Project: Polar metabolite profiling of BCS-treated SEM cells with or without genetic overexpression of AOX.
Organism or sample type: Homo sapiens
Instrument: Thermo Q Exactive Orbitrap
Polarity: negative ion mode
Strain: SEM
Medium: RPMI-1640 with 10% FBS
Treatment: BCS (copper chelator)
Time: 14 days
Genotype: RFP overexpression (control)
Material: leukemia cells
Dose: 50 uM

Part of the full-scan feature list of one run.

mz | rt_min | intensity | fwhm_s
228.996 | 10.88 | 4.3e5 | 14
289.033 | 10.89 | 5.7e5 | 15
459.001 | 10.89 | 3.0e5 | 9
497.054 | 10.89 | 2.2e5 | 8
217.035 | 10.89 | 1.0e5 | 15
503.054 | 10.89 | 9.0e4 | 5
220.147 | 10.89 | 8.5e4 | 5
426.937 | 10.89 | 7.3e4 | 3
244.970 | 10.89 | 7.0e4 | 4
556.978 | 10.89 | 7.0e4 | 7
480.981 | 10.89 | 6.4e4 | 16
445.005 | 10.89 | 6.1e4 | 8
558.942 | 10.89 | 5.8e4 | 6
437.019 | 10.91 | 1.1e6 | 9
452.989 | 10.91 | 1.5e5 | 9
135.024 | 10.91 | 4.6e5 | 12
135.071 | 10.91 | 2.6e5 | 15
452.981 | 10.91 | 1.5e5 | 8
249.170 | 10.91 | 1.3e5 | 16
93.019 | 10.91 | 9.1e4 | 37
159.103 | 10.91 | 8.7e4 | 130
135.020 | 10.91 | 8.4e4 | 12
153.092 | 10.91 | 8.1e4 | 92
193.008 | 10.91 | 7.6e4 | 21
474.972 | 10.91 | 7.3e4 | 11
124.022 | 10.91 | 6.7e4 | 11
97.029 | 10.91 | 6.0e4 | 17
279.051 | 10.93 | 1.9e5 | 18
261.948 | 10.94 | 1.3e6 | 15
133.014 | 10.94 | 5.4e5 | 12
415.037 | 10.94 | 4.5e5 | 17
88.988 | 10.94 | 4.3e5 | 15
157.012 | 10.94 | 2.4e5 | 18
307.047 | 10.94 | 2.1e5 | 11
457.995 | 10.94 | 1.4e5 | 14
257.981 | 10.94 | 1.3e5 | 4
146.025 | 10.94 | 1.2e5 | 154
105.757 | 10.94 | 1.1e5 | 15
350.041 | 10.94 | 1.1e5 | 26
72.993 | 10.94 | 1.0e5 | 23
